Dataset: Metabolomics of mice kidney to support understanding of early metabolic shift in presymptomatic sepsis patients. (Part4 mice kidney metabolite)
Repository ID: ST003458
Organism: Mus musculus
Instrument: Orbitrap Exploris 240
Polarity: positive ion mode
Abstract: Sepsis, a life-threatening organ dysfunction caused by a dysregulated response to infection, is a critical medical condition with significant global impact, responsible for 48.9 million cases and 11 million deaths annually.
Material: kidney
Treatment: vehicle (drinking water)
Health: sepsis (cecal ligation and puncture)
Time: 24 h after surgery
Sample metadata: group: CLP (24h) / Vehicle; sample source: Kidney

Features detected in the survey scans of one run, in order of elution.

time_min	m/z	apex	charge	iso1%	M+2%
7.12	241.204	2.2e6	-	-	-
7.12	970.520	1.8e6	-	-	-
7.12	776.617	1.7e6	1	70	-
7.12	647.683	1.7e6	-	-	-
7.12	777.420	1.6e6	-	-	-
7.12	670.380	1.0e6	-	-	-
7.12	647.516	9.5e5	2	53	-
7.12	466.273	8.1e5	3	87	-
7.12	784.939	6.8e5	2	63	-
7.12	544.316	6.5e5	-	-	-
7.12	752.679	5.8e5	2	77	-
7.12	802.407	4.9e5	-	-	-
7.12	802.239	3.9e5	-	-	-
7.13	564.281	2.4e6	3	112	-
7.13	745.744	1.8e6	-	-	-
7.13	745.577	1.7e6	3	105	-
7.13	852.442	1.6e6	2	150	-
7.13	894.692	1.3e6	-	-	-
7.13	894.491	1.3e6	-	-	-
7.13	698.907	1.3e6	2	89	-
7.13	539.379	9.6e5	-	-	-
7.13	682.557	9.3e5	-	-	-
7.13	533.341	7.9e5	-	-	-
7.13	770.429	7.1e5	-	-	-
7.13	297.158	7.0e5	-	-	-
7.13	857.407	6.5e5	-	-	-
7.13	745.411	6.3e5	-	-	-
7.13	752.429	5.8e5	2	95	-
7.13	227.175	4.9e5	-	-	-
7.13	429.307	4.4e5	-	-	-
7.13	796.444	4.0e5	-	-	-
7.14	529.300	2.7e6	1	32	-
7.14	821.459	2.6e6	2	63	-
7.14	821.709	2.3e6	-	-	-
7.14	159.065	2.2e6	-	-	-
7.14	807.203	2.0e6	2	67	-
7.14	807.455	1.8e6	-	-	-
7.14	627.689	1.8e6	3	136	-
7.14	821.207	1.3e6	1	77	-
7.14	548.356	1.2e6	-	-	-
7.14	746.079	1.0e6	-	-	-
7.14	806.953	1.0e6	-	-	-
7.14	682.356	1.0e6	-	-	-
7.14	894.893	9.9e5	-	-	-
7.14	956.515	9.6e5	1	38	-
7.14	895.093	7.5e5	-	-	-
7.14	673.384	5.4e5	-	-	-
7.14	335.134	5.1e5	-	-	-
7.14	877.484	4.9e5	-	-	-
7.14	768.727	4.2e5	-	-	-
7.16	357.116	2.6e6	-	-	-
7.16	697.648	1.9e6	2	131	-
7.16	780.400	1.0e6	-	-	-
7.16	765.615	9.6e5	-	-	-
7.16	229.227	8.6e5	-	-	-
7.16	780.233	8.1e5	-	-	-
7.16	843.957	7.6e5	2	62	-
7.16	643.697	5.9e5	-	-	-
7.16	956.766	5.8e5	-	-	-
7.16	921.871	5.1e5	-	-	-
7.16	229.143	4.9e5	-	-	-
7.16	921.671	4.5e5	-	-	-
7.16	301.162	4.0e5	-	-	-
7.16	764.522	3.7e5	-	-	-
7.17	750.407	1.5e6	-	-	-
7.17	750.518	1.4e6	-	-	-
7.17	750.295	1.4e6	3	76	-
7.17	675.467	1.1e6	-	-	-
7.17	354.179	1.1e6	-	-	-
7.17	675.567	9.8e5	-	-	-
7.17	764.634	9.6e5	3	87	-
7.17	764.856	8.7e5	-	-	-
7.17	819.266	7.3e5	-	-	-
7.17	675.667	7.1e5	-	-	-
7.17	688.471	7.0e5	-	-	-
7.17	768.560	6.7e5	-	-	-
7.17	844.207	6.7e5	-	-	-
7.17	688.572	6.4e5	-	-	-
7.17	756.879	6.4e5	-	-	-
7.17	750.853	5.8e5	-	-	-
7.17	688.672	5.8e5	-	-	-
7.17	675.266	5.8e5	2	91	-
7.17	765.078	5.7e5	3	121	-
7.17	577.367	5.2e5	-	-	-
7.17	844.082	4.9e5	-	-	-
7.17	688.171	3.9e5	-	-	-
7.17	169.122	3.4e5	-	-	-
7.18	823.089	2.7e6	-	-	-
7.18	705.649	2.6e6	-	-	-
7.18	822.922	2.3e6	3	106	-
7.18	973.498	1.8e6	-	-	-
7.18	823.423	1.8e6	-	-	-
7.18	973.298	1.7e6	-	-	-
7.18	705.792	1.6e6	-	-	-
7.18	556.630	1.6e6	3	74	-
7.18	705.506	1.5e6	-	-	-
7.18	705.936	1.3e6	-	-	-
7.18	973.098	1.2e6	1	37	-
7.18	536.342	1.2e6	-	-	-
7.18	764.744	1.2e6	-	-	-
7.18	695.357	1.2e6	-	-	-
7.18	688.371	1.1e6	-	-	-
7.18	706.079	1.1e6	-	-	-
7.18	777.310	1.0e6	-	-	-
7.18	863.464	9.7e5	-	-	-
7.18	675.368	9.4e5	-	-	-
7.18	699.780	9.1e5	-	-	-
7.18	865.474	9.1e5	3	102	-
7.18	845.430	8.8e5	-	-	-
7.18	688.270	7.4e5	-	-	-
7.18	699.680	7.3e5	-	-	-
7.18	777.532	7.1e5	-	-	-
7.18	863.797	6.9e5	-	-	-
7.18	705.363	6.9e5	-	-	-
7.18	699.579	6.8e5	-	-	-
7.18	822.755	6.4e5	-	-	-
7.18	706.223	5.5e5	-	-	-
7.18	750.183	5.2e5	-	-	-
7.18	830.555	5.0e5	-	-	-
7.18	844.331	4.8e5	-	-	-
7.18	321.131	4.7e5	-	-	-
7.18	917.445	4.4e5	-	-	-
7.18	107.085	4.4e5	-	-	-
7.18	860.211	4.3e5	-	-	-
7.18	860.336	4.2e5	-	-	-
7.19	647.849	2.7e6	2	52	-
7.19	647.598	2.1e6	2	106	-
7.19	811.249	1.8e6	3	82	-
7.19	811.082	1.7e6	3	108	-
7.19	378.239	1.6e6	-	-	-
7.19	695.501	1.5e6	-	-	-
7.19	695.644	1.4e6	-	-	-
7.19	973.698	1.1e6	-	-	-
7.19	695.787	1.0e6	-	-	-
7.19	155.107	1.0e6	-	-	-
7.19	973.900	8.5e5	-	-	-
7.19	109.101	8.3e5	-	-	-
7.19	804.744	7.8e5	-	-	-
7.19	804.911	7.1e5	-	-	-
7.19	695.930	6.9e5	-	-	-
7.19	736.390	6.9e5	-	-	-
7.19	749.384	6.6e5	-	-	-
7.19	810.916	6.5e5	1	78	-
7.19	195.099	6.5e5	-	-	-
7.19	699.981	5.2e5	-	-	-
7.19	777.644	5.1e5	-	-	-
7.19	805.077	4.7e5	-	-	-
7.19	884.237	4.4e5	-	-	-
7.19	965.491	4.1e5	-	-	-
7.19	972.894	3.6e5	-	-	-
7.19	955.892	3.2e5	-	-	-
7.19	213.160	3.1e5	-	-	-
7.20	839.977	2.6e6	2	164	-
7.20	701.403	2.6e6	2	50	-
7.20	701.152	1.9e6	2	114	-
7.20	699.348	1.8e6	1	38	-
7.20	672.985	1.2e6	-	-	-
7.20	789.874	1.2e6	3	73	-
7.20	842.972	1.2e6	2	81	-
7.20	560.487	1.1e6	3	80	-
7.20	843.222	1.1e6	-	-	-
7.20	415.292	9.8e5	-	-	-
7.20	366.236	9.2e5	-	-	-
7.20	710.888	7.7e5	2	62	-
7.20	711.088	7.7e5	-	-	-
7.20	787.412	7.3e5	-	-	-
7.20	699.880	7.1e5	-	-	-
7.20	560.989	6.0e5	-	-	-
7.20	842.720	5.6e5	-	-	-
7.20	845.723	5.3e5	-	-	-
7.20	710.788	4.9e5	-	-	-
7.20	653.343	4.5e5	-	-	-
7.20	934.867	4.3e5	-	-	-
7.20	796.745	3.2e5	-	-	-
7.21	726.945	2.7e6	-	-	-
7.21	672.784	2.6e6	-	-	-
7.21	672.183	2.6e6	1	25	-
7.21	847.601	2.4e6	3	77	-
7.21	726.516	1.7e6	-	-	-
7.21	847.434	1.6e6	3	156	-
7.21	686.993	1.3e6	-	-	-
7.21	560.654	1.2e6	-	-	-
7.21	710.988	1.1e6	-	-	-
7.21	636.077	1.1e6	-	-	-
7.21	726.372	1.0e6	-	-	-
7.21	727.090	9.9e5	-	-	-
7.21	711.188	9.7e5	-	-	-
7.21	789.764	9.3e5	3	114	-
7.21	635.827	8.4e5	-	-	-
7.21	711.289	8.0e5	-	-	-
7.21	588.831	7.1e5	-	-	-
7.21	687.116	7.0e5	2	130	-
7.21	636.203	6.9e5	-	-	-
7.21	789.650	6.2e5	3	172	-
7.21	727.230	5.4e5	-	-	-
7.21	572.326	4.9e5	3	91	-
7.21	330.239	4.1e5	-	-	-
7.21	888.486	4.0e5	-	-	-
7.21	888.731	3.9e5	-	-	-
7.21	888.605	3.9e5	-	-	-
7.21	680.133	3.6e5	-	-	-
7.21	823.840	3.5e5	-	-	-
7.21	273.167	3.5e5	-	-	-
7.21	783.092	3.5e5	-	-	-
7.21	853.706	3.4e5	2	78	-
7.22	756.830	2.4e6	-	-	-
7.22	756.429	2.4e6	1	24	-
7.22	251.185	2.4e6	1	13	-
7.22	756.629	2.3e6	-	-	-
7.22	757.030	1.6e6	-	-	-
7.22	686.591	1.5e6	-	-	-
7.22	857.987	1.4e6	2	96	-
7.22	630.525	1.3e6	-	-	-
7.22	686.791	1.2e6	-	-	-
7.22	756.229	1.1e6	1	45	-
7.22	687.364	1.1e6	2	50	-
7.22	945.535	1.1e6	-	-	-
7.22	547.312	1.1e6	-	-	-
7.22	759.701	1.0e6	-	-	-
7.22	857.735	1.0e6	2	144	-
7.22	945.285	9.7e5	2	82	-
7.22	598.998	9.3e5	3	105	-
7.22	686.392	8.2e5	-	-	-
7.22	562.571	7.0e5	-	-	-
7.22	687.193	6.9e5	-	-	-
7.22	873.656	6.8e5	-	-	-
7.22	572.494	6.1e5	-	-	-
7.22	619.344	6.0e5	2	50	-
7.22	782.424	5.4e5	-	-	-
7.22	630.360	5.4e5	-	-	-
7.22	818.118	4.9e5	-	-	-
7.22	562.822	4.5e5	-	-	-
7.22	818.785	4.2e5	-	-	-
7.22	776.434	3.8e5	-	-	-
7.22	117.091	3.2e5	-	-	-
7.22	820.444	3.2e5	-	-	-
7.23	749.426	2.4e6	3	151	-
7.23	897.993	1.8e6	2	83	-
7.23	768.418	1.0e6	3	129	-
7.23	873.455	9.2e5	-	-	-
7.23	873.254	8.0e5	-	-	-
7.23	573.338	6.0e5	-	-	-
7.23	759.452	5.4e5	2	132	-
7.23	707.794	4.4e5	-	-	-
7.23	640.352	3.8e5	3	174	-
7.23	825.212	3.4e5	2	99	-
7.23	825.593	3.4e5	-	-	-
7.24	327.170	1.3e6	-	-	-
7.24	155.047	1.2e6	-	-	-
7.24	751.652	1.1e6	-	-	-
7.24	103.039	1.0e6	-	-	-
7.24	177.112	1.0e6	-	-	-
7.24	199.094	9.3e5	-	-	-
7.24	354.179	8.9e5	-	-	-
7.24	751.400	6.9e5	2	109	-
7.24	741.697	6.1e5	-	-	-
7.24	777.938	4.3e5	-	-	-
7.24	752.154	4.2e5	-	-	-
7.24	728.214	3.9e5	-	-	-
7.24	649.361	3.5e5	-	-	-
7.24	101.060	3.3e5	-	-	-
7.25	621.846	1.6e6	2	57	-
7.25	356.254	6.1e5	-	-	-
7.25	366.181	4.6e5	-	-	-
7.25	741.842	3.1e5	-	-	-
7.27	635.411	1.4e6	-	-	-
7.27	861.491	9.1e5	2	71	-
7.27	689.594	8.4e5	-	-	-
7.27	392.255	6.8e5	-	-	-
7.27	689.794	6.7e5	-	-	-
7.27	689.193	6.2e5	-	-	-
7.27	791.669	5.2e5	-	-	-
7.27	891.814	5.2e5	-	-	-
7.27	861.239	5.1e5	2	142	-
7.27	863.215	3.8e5	2	56	-
7.28	161.096	2.6e6	-	-	-
7.28	603.670	1.8e6	3	82	-
7.28	669.112	1.6e6	2	41	-
7.28	843.731	1.4e6	2	69	-
7.28	843.982	1.3e6	-	-	-
7.28	876.257	1.2e6	-	-	-
7.28	668.861	1.2e6	2	114	-
7.28	805.931	1.2e6	2	79	-
7.28	905.002	1.1e6	2	112	-
7.28	876.457	9.9e5	-	-	-
7.28	689.394	9.2e5	-	-	-
7.28	675.388	9.1e5	-	-	-
7.28	88.021	9.0e5	-	-	-
7.28	730.383	8.4e5	-	-	-
7.28	876.057	8.2e5	-	-	-
7.28	775.431	7.4e5	3	124	-
7.28	179.107	7.4e5	-	-	-
7.28	675.587	6.1e5	-	-	-
7.28	133.101	5.4e5	-	-	-
7.28	844.482	5.2e5	-	-	-
7.28	181.071	5.0e5	-	-	-
7.28	876.659	4.8e5	-	-	-
7.28	730.215	4.7e5	3	102	-
7.28	163.060	4.7e5	-	-	-
7.28	93.070	4.4e5	-	-	-
7.28	791.418	4.2e5	2	135	-
7.29	211.094	2.3e6	-	-	-
7.29	231.207	1.9e6	-	-	-
7.29	740.426	1.4e6	-	-	-
7.29	740.176	9.4e5	2	138	-
7.29	675.187	9.3e5	-	-	-
7.29	690.869	9.2e5	-	-	-
7.29	151.112	8.0e5	-	-	-
7.29	684.943	7.7e5	-	-	-
7.29	171.102	7.7e5	-	-	-
7.29	203.128	7.1e5	-	-	-
7.29	189.112	7.1e5	-	-	-
7.29	690.619	6.8e5	-	-	-
7.29	819.266	5.3e5	-	-	-
7.29	824.645	5.2e5	-	-	-
7.29	674.986	5.0e5	-	-	-
7.29	528.376	4.6e5	-	-	-
7.29	799.101	4.6e5	-	-	-
7.29	223.131	4.4e5	-	-	-
7.29	776.147	4.3e5	-	-	-
7.29	592.541	4.3e5	-	-	-
7.29	202.144	4.2e5	-	-	-
7.29	123.117	4.0e5	-	-	-
7.29	183.102	3.5e5	-	-	-
7.30	842.253	2.6e6	-	-	-
7.30	842.052	2.6e6	-	-	-
7.30	841.851	2.4e6	1	18	-
7.30	842.453	1.8e6	-	-	-
7.30	651.353	1.3e6	-	-	-
7.30	842.654	1.2e6	-	-	-
7.30	701.878	1.1e6	-	-	-
7.30	459.318	1.1e6	-	-	-
7.30	702.045	9.5e5	-	-	-
7.30	651.102	9.0e5	2	84	-
7.30	225.043	8.4e5	-	-	-
7.30	841.650	8.1e5	-	-	-
7.30	685.088	7.6e5	-	-	-
7.30	776.359	7.0e5	-	-	-
7.30	702.212	6.3e5	-	-	-
7.30	481.300	6.3e5	-	-	-
7.30	687.373	5.6e5	-	-	-
7.30	867.518	5.5e5	-	-	-
7.30	824.442	5.1e5	-	-	-
7.30	776.042	5.0e5	-	-	-
7.30	868.133	4.9e5	-	-	-
7.30	869.969	4.8e5	2	54	-
7.30	775.938	4.6e5	-	-	-
7.30	870.216	4.6e5	-	-	-
7.30	819.100	4.3e5	3	183	-
7.30	867.342	4.1e5	-	-	-
7.30	737.541	3.8e5	-	-	-
7.30	188.128	3.2e5	-	-	-
7.30	816.924	3.1e5	2	114	-
7.31	367.238	2.1e6	-	-	-
7.31	860.126	1.1e6	3	129	-
7.31	776.253	9.1e5	-	-	-
7.31	776.200	8.7e5	-	-	-
7.31	776.306	8.3e5	-	-	-
7.31	819.379	6.0e5	-	-	-
7.31	818.427	5.4e5	-	-	-
7.31	867.398	5.4e5	-	-	-
7.31	867.574	5.3e5	-	-	-
7.31	776.413	5.3e5	-	-	-
7.31	756.745	4.7e5	-	-	-
7.31	452.241	4.5e5	-	-	-
7.31	756.912	4.4e5	-	-	-
7.31	648.782	4.1e5	-	-	-
7.31	819.156	3.6e5	3	156	-
7.31	776.466	3.6e5	-	-	-
7.32	172.133	2.0e6	-	-	-
7.32	101.096	1.3e6	-	-	-
7.32	155.107	8.8e5	-	-	-
7.32	819.323	6.9e5	-	-	-
7.32	505.266	6.2e5	-	-	-
7.32	185.116	5.2e5	-	-	-
7.32	195.138	3.5e5	-	-	-
7.33	227.125	1.9e6	-	-	-
7.33	443.323	1.1e6	-	-	-
7.33	83.085	5.6e5	-	-	-
7.33	195.099	4.7e5	-	-	-
7.33	173.117	4.5e5	-	-	-
7.33	737.342	3.8e5	-	-	-
7.33	154.123	3.1e5	-	-	-
7.34	213.160	1.4e6	-	-	-
7.34	723.676	8.0e5	-	-	-
7.34	146.117	3.5e5	-	-	-
7.35	731.954	9.2e5	-	-	-
7.35	844.120	8.8e5	-	-	-
7.35	723.819	7.5e5	-	-	-
7.35	723.533	6.5e5	-	-	-
7.35	129.091	6.4e5	-	-	-
7.35	687.252	5.0e5	-	-	-
7.35	687.030	4.9e5	-	-	-
7.35	764.280	4.8e5	-	-	-
7.35	633.340	4.7e5	-	-	-
7.35	853.774	3.1e5	-	-	-
7.37	198.149	1.1e6	-	-	-
7.37	703.593	1.1e6	-	-	-
7.37	764.025	8.1e5	-	-	-
7.37	764.151	4.1e5	-	-	-
